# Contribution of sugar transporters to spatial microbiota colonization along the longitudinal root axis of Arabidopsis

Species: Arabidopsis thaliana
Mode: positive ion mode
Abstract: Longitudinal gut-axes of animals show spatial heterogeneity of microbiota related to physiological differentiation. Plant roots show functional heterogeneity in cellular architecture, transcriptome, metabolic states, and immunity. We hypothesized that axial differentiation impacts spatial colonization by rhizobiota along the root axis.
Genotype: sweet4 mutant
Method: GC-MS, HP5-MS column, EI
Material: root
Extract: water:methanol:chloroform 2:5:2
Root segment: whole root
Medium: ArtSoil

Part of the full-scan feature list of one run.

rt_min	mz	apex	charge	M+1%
7.05	167.1	2.2e4	1	13
7.10	100.0	1.8e5	1	11
7.10	72.0	1.7e5	-	-
7.10	135.0	6.3e4	1	14
7.10	117.0	5.0e4	-	-
7.10	115.0	2.4e4	-	-
7.11	147.1	2.3e6	1	17
7.11	73.1	1.4e6	1	10
7.11	133.0	7.5e5	-	-
7.11	220.1	5.5e5	1	18
7.11	235.1	5.3e5	1	19
7.11	146.1	3.0e5	-	-
7.11	86.0	1.9e5	1	14
7.11	160.0	1.8e5	1	16
7.11	134.0	1.5e5	-	-
7.11	89.0	1.4e5	1	10
7.11	131.0	1.4e5	-	-
7.11	103.0	1.1e5	1	13
7.11	205.1	9.4e4	1	18
7.11	190.1	9.0e4	1	20
7.11	174.0	6.4e4	-	-
7.11	132.0	4.8e4	-	-
7.11	119.0	4.2e4	1	17
7.11	70.0	4.0e4	-	-
7.11	163.0	3.9e4	-	-
7.11	66.0	2.7e4	-	-
7.11	118.0	2.1e4	-	-
7.11	116.0	1.7e4	-	-
7.11	61.0	1.5e4	1	10
7.11	175.0	1.5e4	-	-
7.11	71.1	1.4e4	-	-
7.11	144.0	1.3e4	-	-
7.13	155.0	4.4e4	-	-
7.14	355.1	2.4e4	1	37
7.14	142.1	2.3e4	-	-
7.14	267.0	2.1e4	1	28
7.18	71.1	1.6e4	-	-
7.44	180.1	6.1e4	1	17
7.44	165.0	1.9e4	1	15
7.51	281.0	1.2e5	1	30
7.51	369.1	4.6e4	1	37
7.51	207.0	1.4e4	1	20
7.51	265.0	1.3e4	1	26
7.55	241.0	1.1e5	1	18
7.55	163.0	1.6e4	1	13
7.55	133.0	1.5e4	-	-
7.66	102.1	2.4e4	-	-
7.66	176.1	1.2e4	-	-
7.66	132.1	4.1e5	1	13
7.66	73.1	3.2e5	1	10
7.66	89.0	5.6e4	1	12
7.66	103.0	1.3e4	-	-
7.67	211.0	2.5e4	1	16
7.73	71.1	4.6e4	-	-
7.73	85.1	2.9e4	-	-
7.91	228.1	2.1e5	1	13
7.91	73.1	2.0e5	1	9
7.91	184.0	1.1e5	1	12
7.91	134.0	8.8e4	1	11
7.91	110.0	6.5e4	1	5
7.96	281.0	2.6e4	1	27
7.98	144.1	1.9e5	1	13
7.98	218.1	3.9e4	1	25
8.02	169.0	1.4e4	1	22
8.06	169.0	1.3e4	1	16
8.16	281.0	7.7e4	1	29
8.16	369.1	2.5e4	-	-
8.17	171.1	6.3e4	1	19
8.17	189.1	5.2e4	1	18
8.17	99.0	1.3e4	-	-
8.26	106.0	1.7e4	-	-
8.26	180.1	3.2e4	1	16
8.27	117.1	3.8e4	-	-
8.27	116.1	1.7e4	-	-
8.27	131.1	5.9e4	1	13
8.31	179.0	6.3e4	-	-
8.31	105.0	3.3e4	-	-
8.31	135.0	3.3e4	1	19
8.32	110.0	1.5e4	1	8
8.41	175.1	1.2e5	1	15
8.41	190.1	2.3e4	1	18
8.45	201.1	2.4e4	1	17
8.45	117.0	1.8e4	-	-
8.49	131.0	2.6e4	-	-
8.51	84.1	3.0e4	-	-
8.56	100.0	3.9e4	1	14
8.56	86.0	3.2e4	-	-
8.56	174.1	3.3e5	1	18
8.56	133.0	1.5e4	-	-
8.61	158.1	2.3e5	1	14
8.64	71.1	1.6e4	-	-
8.64	218.1	2.5e4	-	-
8.64	204.1	1.3e4	-	-
8.65	205.1	1.6e5	1	24
8.65	117.0	6.9e4	1	17
8.65	103.0	6.1e4	-	-
8.65	87.0	1.6e4	-	-
8.65	85.1	1.3e4	-	-
8.65	299.1	8.4e6	-	-
8.65	300.1	2.9e6	-	-
